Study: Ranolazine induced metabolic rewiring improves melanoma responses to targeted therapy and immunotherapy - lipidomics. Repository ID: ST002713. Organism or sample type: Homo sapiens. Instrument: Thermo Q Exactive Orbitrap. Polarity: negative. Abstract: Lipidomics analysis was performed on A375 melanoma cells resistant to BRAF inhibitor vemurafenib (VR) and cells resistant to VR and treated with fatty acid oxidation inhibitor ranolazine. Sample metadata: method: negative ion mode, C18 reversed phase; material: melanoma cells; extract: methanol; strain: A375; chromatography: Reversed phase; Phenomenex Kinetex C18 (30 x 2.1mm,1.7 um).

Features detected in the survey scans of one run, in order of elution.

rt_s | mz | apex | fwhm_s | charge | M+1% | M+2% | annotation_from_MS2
195 | 764.5211 | 6.1e6 | 7 | 1 | 45 | - |
195 | 740.5243 | 3.9e6 | 7 | 1 | 46 | - |
195 | 850.5971 | 1.0e6 | 7 | 1 | 46 | - |
195 | 789.6121 | 1.0e6 | 5 | 1 | 44 | - |
195 | 734.5132 | 8.2e5 | 8 | 1 | 51 | - |
195 | 824.5816 | 6.2e5 | 12 | 1 | 45 | - |
195 | 702.5084 | 5.1e5 | 6 | 1 | 36 | - |
195 | 795.5498 | 4.7e5 | 8 | 1 | 62 | - |
195 | 594.5104 | 4.1e5 | 5 | - | - | - |
195 | 800.5825 | 3.7e5 | 7 | 1 | 59 | - |
195 | 880.6053 | 2.8e5 | 7 | 1 | 52 | - |
196 | 818.5920 | 5.8e7 | 7 | 1 | 50 | - |
196 | 722.5134 | 1.4e7 | 7 | 1 | 45 | 12 | C41H74NO7P [M-H]-
196 | 772.5290 | 5.1e6 | 7 | 1 | 52 | - | C45H76NO7P [M-H]-
196 | 868.6067 | 2.7e6 | 10 | 1 | 52 | - | PC 38:4, C46H84NO8P [M+CH3COO]-
196 | 728.5243 | 1.5e6 | 7 | 1 | 41 | - | PE 35:2, C40H76NO8P [M-H]-
196 | 821.5666 | 8.9e5 | 9 | 1 | 63 | - |
196 | 826.5973 | 8.3e5 | 7 | 1 | 46 | - |
196 | 690.5080 | 5.3e5 | 6 | 1 | 35 | - |
196 | 856.6068 | 5.1e5 | 10 | 1 | 64 | - |
196 | 752.5218 | 4.5e5 | 5 | 1 | 46 | - |
196 | 876.6131 | 4.1e5 | 10 | 1 | 61 | - |
196 | 1482.0900 | 3.7e5 | 7 | 1 | 104 | - |
196 | 672.4976 | 3.6e5 | 7 | - | - | - |
196 | 901.5990 | 1.9e5 | 5 | - | - | - |
196 | 918.6221 | 1.8e5 | 7 | 1 | 68 | - |
197 | 844.6074 | 2.6e7 | 7 | 1 | 51 | - | PC 36:2, C44H84NO8P [M+CH3COO]-
197 | 748.5286 | 2.2e7 | 7 | 1 | 50 | - |
197 | 716.5240 | 9.5e6 | 7 | 1 | 43 | - | PE 34:1, C39H76NO8P [M-H]-
197 | 806.5905 | 2.5e6 | 9 | 1 | 44 | 14 |
197 | 894.6226 | 1.6e6 | 9 | 1 | 46 | - |
197 | 760.5294 | 1.4e6 | 7 | 1 | 45 | - | C44H76NO7P [M-H]-
197 | 698.5135 | 1.2e6 | 7 | 1 | 38 | - | C39H74NO7P [M-H]-
197 | 852.6121 | 1.2e6 | 11 | 1 | 48 | - |
197 | 367.3581 | 6.1e5 | 9 | 1 | 29 | - |
197 | 847.5818 | 4.1e5 | 9 | - | - | - |
197 | 754.5385 | 2.6e5 | 7 | - | - | - |
197 | 621.5828 | 2.5e5 | 10 | 1 | 45 | - |
197 | 409.4052 | 2.2e5 | 16 | - | - | - |
197 | 423.4210 | 2.1e5 | 20 | - | - | - |
